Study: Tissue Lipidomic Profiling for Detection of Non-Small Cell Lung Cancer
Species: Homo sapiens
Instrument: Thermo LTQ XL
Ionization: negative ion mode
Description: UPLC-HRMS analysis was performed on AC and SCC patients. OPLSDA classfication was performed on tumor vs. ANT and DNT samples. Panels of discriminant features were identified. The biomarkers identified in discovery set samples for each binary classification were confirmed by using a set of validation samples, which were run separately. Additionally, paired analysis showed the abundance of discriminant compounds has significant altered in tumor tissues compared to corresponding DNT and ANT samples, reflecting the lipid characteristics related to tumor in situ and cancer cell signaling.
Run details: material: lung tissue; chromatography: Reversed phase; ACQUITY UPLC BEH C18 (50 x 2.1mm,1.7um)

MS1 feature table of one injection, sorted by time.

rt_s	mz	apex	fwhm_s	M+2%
505	236.0573	7.3e4	65	-
505	879.5953	6.3e4	25	-
505	831.6785	5.8e4	7	-
505	211.0254	5.7e4	37	-
505	260.9832	5.4e4	21	-
506	898.5792	2.8e5	18	-
506	820.5627	1.4e5	23	-
506	852.5773	9.9e4	33	-
506	664.5139	9.6e4	13	-
506	195.0667	7.6e4	33	-
506	301.0848	7.0e4	35	-
506	199.0254	6.0e4	9	-
506	922.5794	5.7e4	8	-
506	113.0230	5.6e4	25	-
507	113.9875	1.8e5	29	-
507	830.5106	1.6e5	23	-
507	727.5277	1.3e5	10	-
507	692.5154	9.2e4	24	-
507	739.5401	8.0e4	33	-
507	111.0186	7.7e4	58	-
507	207.6497	6.9e4	27	-
507	754.5394	6.8e4	31	-
507	187.0409	6.3e4	10	-
507	225.0413	6.1e4	38	-
507	159.0553	5.8e4	21	-
508	157.0509	2.2e5	47	-
508	194.0464	1.7e5	47	-
508	143.0352	1.6e5	46	-
508	854.6461	1.6e5	12	-
508	145.0509	1.5e5	36	-
508	205.0514	8.1e4	33	-
508	185.0347	8.1e4	42	-
508	248.0287	7.2e4	24	-
508	206.0465	6.6e4	27	-
508	135.0551	5.7e4	15	-
508	192.0305	5.7e4	29	-
508	215.0569	4.9e4	7	-
508	188.0093	4.8e4	15	-
509	225.0124	1.9e5	35	-
509	223.0620	1.4e5	61	-
509	764.5541	1.1e5	25	-
509	878.5928	1.0e5	46	-
509	136.8618	9.1e4	50	-
509	233.1541	5.8e4	12	-
509	175.0135	5.6e4	12	-
509	170.0714	5.2e4	17	-
509	154.0134	5.2e4	12	-
509	648.9154	5.0e4	20	-
509	251.0572	4.9e4	25	-
510	830.5255	1.2e5	17	-
510	144.0443	8.5e4	59	-
510	673.4821	7.6e4	52	-
510	778.5005	6.9e4	16	-
510	183.0751	6.1e4	33	-
510	830.4875	6.0e4	7	-
512	738.5368	2.7e5	22	-
512	156.0304	8.2e4	32	-
512	273.0607	5.4e4	29	-
512	308.0402	5.4e4	21	-
512	142.0497	4.9e4	12	-
513	601.5172	4.5e5	20	10
513	747.5659	2.2e5	98	-
513	772.5952	1.3e5	15	-
513	171.0190	1.2e5	54	-
513	149.0345	9.3e4	46	-
513	209.0661	8.7e4	30	-
513	149.0232	5.6e4	30	-
513	868.6084	5.1e4	15	-
513	136.9980	4.9e4	9	-
514	574.4984	3.1e5	17	35
514	201.0773	5.9e4	7	-
514	809.5704	5.9e4	18	-
514	666.4333	5.7e4	14	-
514	372.1404	5.7e4	27	-
514	196.0254	5.2e4	13	-
514	274.0735	5.2e4	9	-
515	193.0344	5.0e4	17	-
516	249.0785	1.6e5	42	-
516	898.6065	1.3e5	9	-
516	187.0250	1.0e5	39	-
516	222.0416	9.5e4	44	-
516	918.6087	8.3e4	23	-
516	538.5195	6.9e4	21	-
517	864.6099	1.6e5	22	-
517	773.5950	7.2e4	9	-
518	691.5123	2.9e5	24	-
518	686.5135	5.1e4	9	-
520	948.6199	2.5e5	20	-
520	207.0503	9.5e4	77	-
521	121.0394	2.5e5	39	-
521	110.0233	6.0e4	42	-
521	125.8986	5.4e4	14	-
522	777.6121	3.6e5	27	-
522	109.9982	8.3e4	62	-
522	269.2123	7.4e4	278	-
522	1058.6420	5.5e4	7	-
522	455.1023	5.5e4	29	-
523	931.6142	2.1e5	10	-
523	219.0453	1.3e5	17	-
523	147.0295	1.0e5	9	-
523	226.0364	7.3e4	125	-
523	249.0419	7.0e4	69	-
523	139.0137	6.3e4	24	-
523	162.0662	5.1e4	35	-
523	238.0365	5.0e4	18	-
523	758.5342	4.8e4	21	-
524	154.0399	9.8e4	57	-
524	165.9049	4.7e4	14	-
525	701.5117	1.2e5	22	-
525	113.0230	6.7e4	120	-
525	233.0465	6.3e4	9	-
525	647.4673	5.2e4	25	-
525	166.0138	4.7e4	16	-
527	866.6273	2.9e5	29	-
527	303.2329	7.3e4	42	-
527	191.0278	6.9e4	15	-
527	232.9312	5.5e4	10	-
527	367.2645	5.2e4	14	-
527	168.0303	4.7e4	8	-
528	889.5820	4.4e5	37	26
528	1108.6573	9.3e4	20	-
528	145.0032	7.1e4	221	-
528	240.9265	6.2e4	20	-
528	142.0497	5.1e4	20	-
529	161.0094	9.6e4	53	-
529	929.5986	8.1e4	51	-
529	199.0253	7.7e4	14	-
529	193.0345	5.4e4	13	-
529	633.5584	5.0e4	9	-
530	131.0351	1.4e5	13	-
530	664.4175	1.3e5	17	-
530	664.5138	1.1e5	22	-
530	362.7146	7.3e4	88	-
530	197.3887	6.4e4	38	-
530	179.0352	6.1e4	69	-
530	191.0354	5.8e4	14	-
530	786.5657	5.8e4	6	-
530	123.0187	5.4e4	7	-
530	281.2487	4.9e4	23	-
531	1118.6707	1.3e5	21	-
531	876.4780	6.5e4	16	-
531	700.9083	5.7e4	25	-
531	666.0603	5.7e4	14	-
531	283.2642	5.0e4	24	-
532	193.8889	8.4e4	30	-
532	191.6364	7.5e4	20	-
532	307.0670	6.8e4	53	-
532	188.0093	5.6e4	74	-
532	172.0142	4.6e4	8	-
533	813.5302	1.6e5	7	-
533	586.4974	1.3e5	17	-
533	854.6510	4.6e4	10	-
535	958.6325	3.2e5	40	-
535	117.0180	7.1e4	76	-
535	782.5719	5.8e4	29	-
536	1117.6659	2.5e5	27	-
536	197.1378	1.3e5	35	-
536	949.5683	7.9e4	12	-
536	784.5130	6.3e4	35	-
536	279.0964	5.4e4	16	-
536	769.5071	4.6e4	17	-
537	789.4863	8.6e4	31	-
537	1130.6636	7.8e4	24	-
537	196.0619	6.6e4	21	-
538	788.4699	2.8e5	32	-
538	613.5167	1.9e5	17	-
538	735.5197	9.2e4	14	-
538	775.4884	8.1e4	28	-
538	911.5654	6.8e4	23	-
538	847.5508	5.2e4	27	-
539	858.6142	4.6e5	20	-
539	880.6077	2.5e5	24	-
539	134.0460	7.8e4	21	-
539	144.0442	7.5e4	6	-
539	1119.6745	7.5e4	18	-
539	224.0228	7.2e4	8	-
539	232.9880	5.2e4	15	-
540	965.6163	1.2e5	31	-
540	864.6109	1.2e5	14	-
540	929.5977	5.9e4	10	-
542	191.0454	5.7e4	8	-
543	231.9313	5.1e5	38	-
543	800.5586	1.7e5	16	-
543	192.0305	7.0e4	54	-
544	132.0191	4.1e5	6	-
544	187.9411	3.3e5	89	-
544	789.6130	1.9e5	27	-
544	859.6171	1.2e5	13	-
544	775.4555	6.9e4	5	-
544	148.0141	6.2e4	60	-
544	218.0465	5.6e4	23	-
545	111.0074	5.4e5	124	-
545	121.0030	1.0e5	15	-
545	581.5277	5.4e4	9	-
546	949.6222	6.3e4	36	-
546	187.0141	5.5e4	5	-
546	955.6145	5.3e4	7	-
546	326.0811	5.1e4	30	-
546	327.2543	4.7e4	28	-
547	141.0195	4.7e5	64	-
